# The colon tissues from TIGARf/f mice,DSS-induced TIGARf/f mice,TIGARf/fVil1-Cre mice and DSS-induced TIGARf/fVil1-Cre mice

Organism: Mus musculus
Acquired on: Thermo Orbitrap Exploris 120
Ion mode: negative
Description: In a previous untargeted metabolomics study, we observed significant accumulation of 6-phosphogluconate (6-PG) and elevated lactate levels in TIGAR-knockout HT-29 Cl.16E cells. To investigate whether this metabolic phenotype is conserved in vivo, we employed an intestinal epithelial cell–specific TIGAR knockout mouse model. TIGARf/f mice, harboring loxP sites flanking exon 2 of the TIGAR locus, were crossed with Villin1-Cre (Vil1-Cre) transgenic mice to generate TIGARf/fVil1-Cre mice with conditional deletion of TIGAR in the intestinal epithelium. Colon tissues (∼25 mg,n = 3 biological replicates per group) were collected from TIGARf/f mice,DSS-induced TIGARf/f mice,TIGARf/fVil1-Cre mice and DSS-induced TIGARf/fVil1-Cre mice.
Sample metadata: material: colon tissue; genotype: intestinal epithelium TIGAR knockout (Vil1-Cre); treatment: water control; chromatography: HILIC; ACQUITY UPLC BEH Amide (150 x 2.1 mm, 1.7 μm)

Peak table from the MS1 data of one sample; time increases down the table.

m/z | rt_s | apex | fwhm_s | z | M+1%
654.3401 | 386 | 4.2e5 | 2 | 1 | 26
545.2526 | 386 | 3.9e5 | 2 | 1 | 16
163.0248 | 386 | 3.8e5 | 2 | 1 | 5
101.0244 | 386 | 3.7e5 | 3 | 1 | 6
523.2705 | 386 | 3.7e5 | 2 | 1 | 19
785.4094 | 386 | 2.9e5 | 2 | 1 | 33
265.1031 | 386 | 2.5e5 | 3 | - | -
83.0251 | 386 | 2.4e5 | 18 | - | -
71.0139 | 386 | 1.4e5 | 4 | - | -
103.0037 | 386 | 1.3e5 | 3 | - | -
209.1548 | 386 | 1.3e5 | 5 | - | -
96.0203 | 386 | 1.3e5 | 54 | - | -
85.0043 | 386 | 9.2e5 | 25 | - | -
112.0517 | 386 | 7.5e5 | 2 | 1 | 5
213.0171 | 386 | 5.2e5 | 3 | 1 | 7
567.2350 | 386 | 2.1e5 | 2 | 1 | 16
268.0133 | 386 | 1.9e5 | 2 | - | -
85.0295 | 386 | 7.1e5 | 2 | - | -
129.0194 | 386 | 5.0e5 | 2 | - | -
120.0316 | 386 | 3.7e5 | 28 | 1 | 6
698.3040 | 386 | 2.1e5 | 3 | 1 | 26
589.2165 | 387 | 4.5e5 | 3 | 1 | 18
452.1388 | 387 | 4.0e5 | 3 | - | -
605.1901 | 387 | 2.3e5 | 3 | 1 | 20
742.2676 | 387 | 1.4e5 | 2 | 1 | 33
89.0244 | 387 | 8.1e5 | 12 | - | -
154.9474 | 387 | 3.2e5 | 44 | - | -
365.1161 | 387 | 1.9e5 | 4 | - | -
518.1681 | 387 | 1.4e5 | 2 | 1 | 21
368.0907 | 387 | 1.4e5 | 2 | 1 | 28
150.0422 | 387 | 4.9e5 | 7 | - | -
188.0208 | 387 | 2.2e5 | 5 | - | -
398.1233 | 387 | 1.8e5 | 5 | - | -
425.1230 | 387 | 1.6e5 | 5 | 1 | 22
447.1196 | 388 | 1.3e5 | 1 | - | -
288.0617 | 388 | 1.9e5 | 3 | - | -
270.0593 | 388 | 1.6e5 | 3 | - | -
315.0808 | 388 | 4.4e5 | 3 | 1 | 9
207.0636 | 388 | 3.2e5 | 3 | 1 | 9
169.8777 | 388 | 1.7e5 | 73 | - | -
119.9470 | 389 | 1.6e5 | 2 | - | -
116.9286 | 389 | 3.0e5 | 2 | - | -
116.9725 | 390 | 1.6e5 | 13 | - | -
305.0231 | 390 | 3.6e5 | 22 | - | -
241.0119 | 391 | 2.4e5 | 3 | 1 | 10
143.9915 | 391 | 4.7e5 | 4 | - | -
387.0256 | 391 | 2.0e5 | 14 | - | -
371.2183 | 391 | 1.9e5 | 2 | 1 | 17
223.0200 | 392 | 2.9e5 | 23 | - | -
119.9470 | 392 | 2.0e5 | 7 | - | -
299.0062 | 392 | 1.8e5 | 23 | - | -
116.9286 | 392 | 2.8e5 | 3 | - | -
186.0520 | 393 | 1.4e5 | 2 | - | -
173.0931 | 393 | 1.4e5 | 5 | - | -
290.0882 | 393 | 3.3e5 | 2 | 1 | 14
74.0248 | 394 | 3.4e5 | 5 | - | -
119.0170 | 394 | 3.0e5 | 4 | - | -
203.0285 | 395 | 4.1e5 | 11 | 1 | 5
118.0510 | 395 | 6.8e5 | 12 | 1 | 5
200.0540 | 395 | 2.1e5 | 9 | 1 | 9
88.0404 | 397 | 3.6e5 | 3 | - | -
143.9915 | 397 | 4.3e5 | 2 | - | -
119.0170 | 397 | 3.0e5 | 6 | - | -
124.0074 | 398 | 1.5e5 | 7 | - | -
143.9915 | 399 | 4.2e5 | 2 | - | -
88.0404 | 400 | 3.8e5 | 2 | - | -
115.0037 | 400 | 1.4e5 | 2 | - | -
88.0406 | 401 | 3.3e5 | 1 | - | -
116.9286 | 401 | 3.4e5 | 14 | - | -
119.0170 | 402 | 2.6e5 | 3 | - | -
194.9058 | 402 | 2.4e5 | 22 | - | -
115.0037 | 402 | 1.5e5 | 2 | - | -
103.0037 | 402 | 1.9e5 | 10 | - | -
116.9725 | 402 | 1.4e5 | 10 | - | -
156.0278 | 403 | 4.3e5 | 6 | 1 | 5
143.9915 | 403 | 4.1e5 | 1 | - | -
232.0139 | 404 | 1.8e5 | 6 | 1 | 9
102.0561 | 404 | 1.4e5 | 2 | - | -
112.0517 | 404 | 1.8e5 | 5 | - | -
119.9470 | 404 | 2.2e5 | 13 | - | -
119.0170 | 404 | 2.6e5 | 2 | - | -
143.9915 | 405 | 4.4e5 | 4 | - | -
162.9399 | 405 | 1.3e5 | 22 | - | -
161.0455 | 406 | 1.4e5 | 3 | - | -
119.0170 | 407 | 2.8e5 | 2 | - | -
165.0193 | 408 | 6.7e5 | 3 | 1 | 9
121.0295 | 408 | 4.0e5 | 3 | 1 | 7
134.8947 | 409 | 1.9e5 | 21 | - | -
124.0074 | 409 | 2.6e5 | 3 | - | -
152.0023 | 409 | 2.6e5 | 3 | - | -
546.2528 | 409 | 2.4e5 | 2 | 1 | 23
217.9741 | 409 | 1.8e5 | 3 | - | -
195.9921 | 409 | 1.5e5 | 2 | - | -
228.0642 | 409 | 6.4e5 | 3 | 1 | 8
210.0537 | 409 | 4.1e5 | 4 | 1 | 8
480.1227 | 411 | 2.1e5 | 4 | - | -
286.1021 | 411 | 1.5e5 | 2 | - | -
109.0407 | 411 | 5.7e5 | 1 | 1 | 7
118.0510 | 411 | 4.9e5 | 3 | - | -
655.2225 | 411 | 8.2e5 | 2 | 1 | 23
168.0431 | 411 | 3.5e5 | 2 | - | -
152.9959 | 411 | 2.9e5 | 3 | - | -
671.1968 | 411 | 2.3e5 | 2 | - | -
737.2257 | 411 | 2.0e5 | 3 | 1 | 33
302.1011 | 412 | 8.2e5 | 3 | - | -
89.0244 | 412 | 6.4e5 | 16 | - | -
117.0193 | 412 | 5.2e5 | 3 | - | -
257.0432 | 412 | 4.6e5 | 2 | - | -
912.3254 | 412 | 4.2e5 | 2 | 1 | 36
171.0064 | 412 | 3.3e5 | 4 | - | -
292.0723 | 412 | 3.2e5 | 3 | - | -
73.0295 | 412 | 3.2e5 | 4 | - | -
135.0299 | 412 | 2.9e5 | 3 | - | -
105.0194 | 412 | 2.9e5 | 3 | - | -
833.2968 | 412 | 2.6e5 | 3 | 1 | 30
243.0772 | 412 | 2.6e5 | 2 | - | -
146.0593 | 412 | 2.5e5 | 3 | - | -
163.0248 | 412 | 2.3e5 | 3 | - | -
78.9593 | 412 | 2.2e5 | 3 | - | -
428.1089 | 412 | 2.2e5 | 2 | - | -
78.9578 | 412 | 2.0e5 | 2 | - | -
101.0721 | 412 | 1.8e5 | 3 | - | -
806.2774 | 412 | 1.6e5 | 2 | - | -
549.1749 | 412 | 1.4e5 | 3 | - | -
85.0043 | 412 | 8.9e5 | 3 | - | -
659.2674 | 412 | 7.7e5 | 2 | 1 | 30
916.3693 | 412 | 3.4e5 | 2 | 1 | 41
741.2703 | 412 | 2.6e5 | 3 | 1 | 28
75.0088 | 412 | 2.5e5 | 4 | - | -
164.0387 | 412 | 2.0e5 | 3 | - | -
576.1944 | 412 | 1.8e5 | 3 | - | -
414.0933 | 412 | 1.7e5 | 3 | - | -
84.0455 | 412 | 1.3e5 | 3 | - | -
202.0788 | 412 | 1.1e6 | 3 | 1 | 10
109.0408 | 412 | 8.3e5 | 2 | 1 | 5
103.0037 | 412 | 4.1e5 | 4 | - | -
120.0316 | 412 | 4.0e5 | 10 | - | -
112.0517 | 412 | 2.4e5 | 14 | - | -
329.0869 | 412 | 1.7e5 | 4 | - | -
214.0487 | 413 | 4.6e5 | 2 | - | -
203.0870 | 413 | 2.5e5 | 2 | - | -
187.1088 | 413 | 2.2e5 | 2 | - | -
253.0095 | 413 | 1.5e5 | 4 | - | -
484.1674 | 413 | 2.1e5 | 3 | - | -
167.0437 | 413 | 2.5e5 | 5 | - | -
227.0650 | 413 | 1.1e6 | 6 | - | -
119.0170 | 413 | 3.3e5 | 6 | - | -
93.0207 | 413 | 2.4e5 | 30 | - | -
71.0138 | 413 | 1.7e5 | 11 | - | -
203.0205 | 414 | 1.9e5 | 7 | - | -
85.0043 | 415 | 7.0e5 | 3 | - | -
118.0226 | 415 | 2.2e5 | 1 | - | -
145.0143 | 415 | 1.0e6 | 1 | 1 | 6
99.0087 | 415 | 1.0e6 | 1 | - | -
104.0353 | 415 | 3.2e5 | 1 | - | -
134.8947 | 416 | 1.7e5 | 4 | - | -
285.0705 | 416 | 2.7e5 | 2 | - | -
88.0404 | 416 | 2.3e5 | 9 | - | -
201.9969 | 416 | 9.8e5 | 2 | 1 | 5
221.0044 | 416 | 1.7e5 | 3 | - | -
257.0278 | 416 | 1.6e5 | 2 | - | -
307.0524 | 416 | 1.6e5 | 2 | - | -
118.9926 | 417 | 1.4e5 | 47 | - | -
272.0865 | 417 | 1.7e5 | 5 | 1 | 13
194.9058 | 417 | 1.4e5 | 4 | - | -
74.0247 | 418 | 4.1e5 | 2 | - | -
189.0129 | 418 | 3.3e5 | 8 | - | -
85.0043 | 418 | 8.1e5 | 3 | - | -
87.0087 | 418 | 3.6e5 | 1 | - | -
119.0170 | 419 | 3.0e5 | 5 | - | -
620.3100 | 419 | 2.1e5 | 2 | 2 | 61
173.0933 | 419 | 1.7e5 | 2 | - | -
387.0258 | 419 | 1.6e5 | 6 | - | -
186.0384 | 419 | 1.5e5 | 7 | - | -
74.0248 | 419 | 5.4e5 | 3 | - | -
145.0508 | 419 | 3.1e5 | 3 | - | -
71.0138 | 419 | 3.0e5 | 2 | - | -
163.0247 | 419 | 2.1e5 | 3 | - | -
305.0231 | 419 | 2.0e5 | 8 | - | -
225.0617 | 419 | 1.6e5 | 3 | - | -
367.1048 | 419 | 1.5e5 | 2 | - | -
222.0619 | 420 | 6.8e5 | 2 | 1 | 8
242.0518 | 420 | 6.1e5 | 3 | 1 | 7
159.0299 | 420 | 5.4e5 | 2 | 1 | 8
177.0405 | 420 | 5.3e5 | 2 | - | -
89.0244 | 420 | 4.5e5 | 4 | - | -
85.0295 | 420 | 3.8e5 | 2 | - | -
125.0245 | 420 | 3.6e5 | 2 | - | -
103.0037 | 420 | 3.4e5 | 3 | - | -
359.1188 | 420 | 2.2e5 | 2 | - | -
97.0295 | 420 | 2.0e5 | 2 | - | -
129.0194 | 420 | 1.7e5 | 2 | - | -
218.0064 | 420 | 1.6e5 | 296 | - | -
135.0299 | 420 | 1.5e5 | 3 | - | -
83.0138 | 420 | 1.3e5 | 1 | - | -
203.0870 | 420 | 1.9e5 | 2 | - | -
117.0138 | 420 | 1.4e5 | 1 | - | -
202.0788 | 420 | 8.8e5 | 3 | - | -
119.0235 | 420 | 2.0e5 | 3 | - | -
221.0043 | 420 | 1.9e5 | 3 | - | -
404.1041 | 420 | 1.4e5 | 4 | - | -
201.9969 | 421 | 2.1e5 | 3 | - | -
119.9470 | 421 | 1.8e5 | 7 | - | -
143.9915 | 423 | 3.2e5 | 7 | - | -
89.0244 | 423 | 3.4e5 | 1 | 1 | 5
200.0329 | 423 | 3.1e5 | 6 | - | -
119.9470 | 423 | 1.7e5 | 2 | - | -
85.0043 | 424 | 9.7e5 | 6 | 1 | 3
112.0517 | 424 | 1.7e5 | 7 | - | -
71.0138 | 425 | 2.1e5 | 1 | - | -
140.0119 | 425 | 5.4e5 | 2 | - | -
73.0295 | 425 | 4.6e5 | 3 | - | -
152.9959 | 425 | 3.8e5 | 2 | - | -
688.1241 | 425 | 3.0e5 | 2 | 1 | 19
429.1041 | 425 | 3.0e5 | 2 | 1 | 12
533.0896 | 425 | 3.0e5 | 2 | 1 | 15
398.1233 | 425 | 2.7e5 | 3 | 1 | 17
378.0543 | 425 | 2.5e5 | 3 | 1 | 11
467.0600 | 425 | 2.2e5 | 2 | - | -
666.1424 | 425 | 2.1e5 | 2 | 1 | 16
425.1229 | 425 | 2.1e5 | 3 | 1 | 19
78.9592 | 425 | 1.9e5 | 2 | - | -
536.0642 | 425 | 1.8e5 | 2 | 1 | 12
88.0404 | 425 | 1.8e5 | 7 | - | -
615.0925 | 425 | 1.7e5 | 2 | 1 | 14
460.0578 | 425 | 1.4e5 | 3 | 1 | 14
204.0779 | 425 | 4.7e5 | 18 | - | -
540.1700 | 425 | 2.8e5 | 1 | 1 | 22
131.0463 | 425 | 2.3e5 | 10 | - | -
361.0901 | 425 | 2.2e5 | 2 | 1 | 14
498.3546 | 425 | 1.8e5 | 3 | 1 | 29
542.0672 | 425 | 1.6e5 | 2 | - | -
272.0073 | 425 | 1.6e5 | 3 | - | -
325.1141 | 426 | 5.2e5 | 2 | 1 | 11
74.0248 | 426 | 2.3e5 | 7 | - | -
83.0251 | 426 | 1.9e5 | 22 | - | -
89.0244 | 426 | 3.8e5 | 9 | - | -
119.0170 | 426 | 3.2e5 | 4 | - | -
116.9286 | 426 | 3.2e5 | 3 | - | -
131.0350 | 426 | 2.3e5 | 2 | - | -
131.0827 | 427 | 1.8e5 | 5 | - | -
174.0884 | 427 | 1.3e5 | 5 | - | -
119.0170 | 428 | 3.0e5 | 3 | - | -
188.0565 | 430 | 2.5e5 | 2 | 1 | 9
299.0063 | 431 | 1.6e5 | 13 | - | -
143.9915 | 431 | 4.1e5 | 6 | - | -
305.0231 | 431 | 2.1e5 | 12 | - | -
154.9474 | 431 | 2.1e5 | 18 | - | -
172.9579 | 432 | 2.4e5 | 18 | - | -
387.0256 | 432 | 1.3e5 | 12 | - | -
83.0251 | 432 | 1.7e5 | 7 | - | -
116.9725 | 432 | 1.3e5 | 7 | - | -
572.0801 | 433 | 9.3e5 | 2 | 1 | 21
119.0170 | 433 | 3.2e5 | 4 | - | -
116.9286 | 433 | 3.1e5 | 5 | - | -
594.0621 | 433 | 1.7e5 | 2 | 1 | 22
143.9915 | 433 | 4.1e5 | 5 | - | -
116.9725 | 434 | 1.4e5 | 2 | - | -
112.0517 | 434 | 1.5e5 | 6 | - | -
88.0404 | 435 | 3.4e5 | 3 | 1 | 3
156.0303 | 435 | 1.5e5 | 2 | - | -
278.0258 | 435 | 1.4e5 | 2 | 1 | 10
318.0766 | 435 | 6.1e5 | 2 | 1 | 13
114.0197 | 435 | 3.6e5 | 2 | 1 | 4
130.0510 | 435 | 3.4e5 | 2 | 1 | 7
115.0037 | 435 | 2.1e5 | 3 | 1 | 5
78.9590 | 436 | 1.9e5 | 3 | - | -
119.9470 | 436 | 2.0e5 | 11 | - | -
143.9915 | 437 | 4.1e5 | 2 | - | -
119.0170 | 438 | 3.0e5 | 4 | - | -
116.9286 | 438 | 3.6e5 | 8 | - | -
332.0342 | 438 | 1.5e5 | 1 | - | -
134.8947 | 438 | 4.9e5 | 2 | - | -
111.0087 | 438 | 3.5e5 | 1 | - | -
129.0194 | 439 | 1.0e6 | 4 | - | -
85.0295 | 439 | 8.3e5 | 4 | 1 | 6
173.0091 | 439 | 7.4e5 | 4 | - | -
288.1202 | 439 | 5.8e5 | 3 | 1 | 14
100.9336 | 439 | 5.1e5 | 1 | - | -
147.0299 | 439 | 2.2e5 | 4 | - | -
112.0517 | 439 | 2.1e5 | 11 | - | -
114.0197 | 439 | 1.3e5 | 3 | - | -
78.9591 | 439 | 4.0e5 | 7 | - | -
261.0729 | 439 | 3.0e5 | 2 | - | -
280.0204 | 439 | 1.5e5 | 4 | - | -
147.0430 | 439 | 4.5e5 | 3 | - | -
550.0617 | 439 | 4.1e5 | 4 | 1 | 19
719.0968 | 439 | 3.9e5 | 3 | - | -
697.1152 | 439 | 2.9e5 | 3 | 1 | 31
101.0244 | 439 | 2.8e5 | 4 | - | -
231.0623 | 439 | 2.1e5 | 3 | - | -
390.9922 | 439 | 2.1e5 | 3 | - | -
110.9853 | 439 | 1.9e5 | 7 | - | -
184.9706 | 439 | 1.8e5 | 3 | - | -
353.0375 | 440 | 1.0e6 | 3 | 1 | 11
544.0540 | 440 | 7.7e5 | 3 | 1 | 22
100.9337 | 440 | 7.7e5 | 2 | - | -
245.9711 | 440 | 7.2e5 | 3 | - | -
219.0510 | 440 | 6.9e5 | 3 | 1 | 12
135.0299 | 440 | 4.2e5 | 2 | - | -
165.9602 | 440 | 4.1e5 | 3 | - | -
566.0359 | 440 | 3.2e5 | 4 | - | -
331.0455 | 440 | 3.1e5 | 2 | - | -
522.0649 | 440 | 3.0e5 | 3 | 1 | 23
641.0905 | 440 | 2.3e5 | 477 | - | -
227.9606 | 440 | 2.1e5 | 3 | - | -
560.0277 | 440 | 2.0e5 | 3 | - | -
729.0591 | 440 | 1.8e5 | 3 | - | -
117.0193 | 440 | 1.5e5 | 4 | - | -
741.0782 | 440 | 1.5e5 | 4 | - | -
133.0142 | 440 | 1.4e5 | 3 | - | -
582.0095 | 440 | 1.4e5 | 2 | - | -
100.0404 | 440 | 1.4e5 | 3 | - | -
375.0183 | 440 | 1.1e6 | 4 | - | -
98.0248 | 440 | 9.8e5 | 3 | 1 | 5
331.0555 | 440 | 8.7e5 | 3 | 1 | 14
89.0244 | 440 | 4.8e5 | 9 | - | -
103.0037 | 440 | 4.6e5 | 4 | - | -
735.0693 | 440 | 4.1e5 | 4 | 1 | 26
713.0869 | 440 | 4.0e5 | 3 | 1 | 31
163.0249 | 440 | 2.6e5 | 3 | - | -
506.0991 | 440 | 2.4e5 | 3 | 1 | 28
121.0296 | 440 | 1.8e5 | 5 | - | -
239.0345 | 440 | 1.7e5 | 3 | - | -
73.0295 | 440 | 1.6e5 | 7 | - | -
228.0490 | 440 | 1.5e5 | 3 | - | -
302.0024 | 440 | 1.5e5 | 3 | - | -
84.9907 | 440 | 1.3e5 | 210 | - | -
244.0140 | 440 | 3.8e5 | 5 | 1 | 12
293.0990 | 440 | 2.7e5 | 3 | - | -
93.0207 | 440 | 2.6e5 | 50 | - | -
751.0419 | 440 | 2.0e5 | 4 | - | -
87.0088 | 440 | 1.5e5 | 3 | - | -
120.0316 | 440 | 4.1e5 | 16 | - | -
203.0871 | 441 | 2.6e5 | 3 | - | -
243.0622 | 441 | 2.0e5 | 3 | - | -
629.0309 | 441 | 1.9e5 | 3 | - | -
165.0193 | 441 | 1.9e5 | 5 | - | -
71.0139 | 441 | 1.4e5 | 12 | - | -
89.0244 | 441 | 4.0e5 | 1 | - | -
253.0054 | 441 | 3.9e5 | 6 | - | -
459.9962 | 441 | 2.5e5 | 5 | - | -
83.0251 | 441 | 2.0e5 | 7 | - | -
422.0403 | 441 | 1.9e5 | 5 | - | -
398.1233 | 441 | 1.8e5 | 5 | - | -
118.9926 | 441 | 1.4e5 | 7 | - | -
613.0574 | 441 | 1.4e5 | 3 | - | -
651.0134 | 441 | 1.5e5 | 4 | - | -
115.0037 | 441 | 1.5e5 | 9 | - | -
635.0391 | 441 | 1.3e5 | 5 | 1 | 28
444.0220 | 442 | 3.0e5 | 5 | - | -
136.8917 | 442 | 1.8e5 | 4 | - | -
266.0048 | 442 | 1.7e5 | 5 | - | -
213.0129 | 442 | 1.4e5 | 3 | - | -
250.0309 | 442 | 5.6e5 | 5 | - | -
332.0341 | 442 | 1.7e5 | 5 | 1 | 14
119.0170 | 443 | 3.1e5 | 5 | - | -
119.9470 | 443 | 1.4e5 | 1 | - | -
273.0381 | 444 | 3.4e5 | 2 | 1 | 9
143.9915 | 445 | 3.0e5 | 3 | - | -
119.9470 | 445 | 1.9e5 | 5 | - | -
93.0095 | 446 | 1.5e5 | 1 | - | -
143.9915 | 447 | 3.4e5 | 3 | - | -
305.0231 | 447 | 1.5e5 | 7 | 1 | 12
88.0404 | 448 | 3.8e5 | 1 | - | -
119.0170 | 448 | 3.1e5 | 5 | - | -
83.0251 | 448 | 1.6e5 | 7 | - | -
112.0517 | 448 | 1.4e5 | 8 | - | -
120.0316 | 449 | 3.5e5 | 22 | - | -
258.0731 | 449 | 1.5e5 | 6 | 1 | 10
251.9892 | 449 | 1.3e5 | 13 | - | -
88.0404 | 450 | 8.9e5 | 3 | - | -
101.0244 | 450 | 2.6e5 | 1 | - | -
331.0136 | 450 | 2.4e5 | 9 | 1 | 9
217.0079 | 450 | 6.8e5 | 5 | 1 | 5
287.0497 | 450 | 4.5e5 | 6 | 1 | 9
236.0153 | 450 | 4.1e5 | 13 | - | -
89.0244 | 450 | 3.2e5 | 18 | - | -
154.0121 | 450 | 2.1e5 | 12 | 1 | 6
309.0317 | 450 | 1.7e5 | 8 | 1 | 10
238.9896 | 450 | 1.5e5 | 12 | - | -
160.0615 | 451 | 3.5e5 | 3 | 1 | 8
101.0244 | 451 | 2.5e5 | 3 | - | -
468.0323 | 451 | 1.5e5 | 3 | - | -
71.0139 | 451 | 1.4e5 | 8 | - | -
486.0444 | 451 | 1.6e5 | 3 | 1 | 16
119.9470 | 451 | 1.5e5 | 2 | - | -
198.0173 | 451 | 2.7e5 | 2 | - | -
83.0251 | 451 | 1.5e5 | 4 | - | -
318.0183 | 452 | 1.6e5 | 16 | 1 | 11
73.0295 | 452 | 1.3e5 | 10 | - | -
119.9470 | 453 | 1.5e5 | 2 | - | -
225.0994 | 454 | 1.4e5 | 2 | - | -
119.0170 | 455 | 3.2e5 | 15 | - | -
112.0517 | 455 | 1.3e5 | 4 | - | -
88.0404 | 457 | 5.0e5 | 4 | - | -
258.0385 | 457 | 1.4e5 | 3 | - | -
307.1147 | 457 | 1.4e5 | 5 | 1 | 13
119.9470 | 458 | 1.6e5 | 5 | - | -
428.0586 | 458 | 1.7e5 | 12 | - | -
